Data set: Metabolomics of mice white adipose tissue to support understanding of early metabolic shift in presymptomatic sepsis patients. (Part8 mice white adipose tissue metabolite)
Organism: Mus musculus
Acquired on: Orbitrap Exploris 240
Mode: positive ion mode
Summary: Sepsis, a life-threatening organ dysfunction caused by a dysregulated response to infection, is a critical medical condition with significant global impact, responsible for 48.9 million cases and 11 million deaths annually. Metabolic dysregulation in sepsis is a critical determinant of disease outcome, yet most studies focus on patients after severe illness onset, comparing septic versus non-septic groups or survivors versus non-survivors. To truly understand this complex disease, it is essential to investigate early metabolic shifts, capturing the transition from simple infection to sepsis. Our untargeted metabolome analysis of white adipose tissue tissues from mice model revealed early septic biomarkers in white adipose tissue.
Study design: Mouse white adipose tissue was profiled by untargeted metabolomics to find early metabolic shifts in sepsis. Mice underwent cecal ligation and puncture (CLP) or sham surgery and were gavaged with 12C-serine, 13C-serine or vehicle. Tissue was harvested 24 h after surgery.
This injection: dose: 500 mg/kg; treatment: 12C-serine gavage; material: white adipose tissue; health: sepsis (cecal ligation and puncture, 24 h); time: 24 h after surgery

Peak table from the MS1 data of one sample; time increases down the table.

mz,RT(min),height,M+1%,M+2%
933.345,6.98,1.9e5,-,-
933.642,6.98,1.9e5,-,-
933.523,6.98,1.6e5,-,-
281.196,6.98,1.4e5,-,-
784.490,6.98,1.3e5,-,-
926.442,6.98,1.2e5,-,-
433.781,6.98,9.0e4,-,-
102.091,7.00,9.5e4,-,-
114.055,7.00,5.9e4,-,-
277.128,7.01,3.5e5,-,-
252.207,7.01,3.1e5,-,-
299.110,7.01,2.7e5,-,-
426.213,7.01,2.2e5,-,-
578.374,7.01,1.0e5,-,-
227.212,7.02,3.7e5,-,-
219.123,7.02,3.1e5,-,-
195.099,7.02,3.0e5,-,-
294.215,7.02,2.5e5,-,-
788.914,7.02,2.2e5,-,-
158.027,7.02,1.8e5,-,-
240.121,7.02,1.6e5,-,-
117.070,7.02,1.2e5,-,-
157.086,7.02,1.1e5,-,-
175.096,7.02,1.0e5,-,-
197.078,7.02,9.9e4,-,-
189.112,7.02,8.7e4,-,-
173.081,7.02,8.1e4,-,-
203.128,7.02,6.7e4,-,-
795.718,7.03,3.4e5,-,-
795.574,7.03,3.1e5,-,-
795.860,7.03,3.0e5,-,-
795.431,7.03,2.3e5,-,-
116.107,7.03,2.3e5,-,-
796.004,7.03,2.0e5,-,-
209.041,7.03,1.9e5,-,-
779.291,7.03,1.4e5,-,-
535.345,7.03,1.3e5,64,-
818.256,7.03,1.3e5,-,-
779.388,7.03,1.3e5,-,-
796.147,7.03,1.2e5,-,-
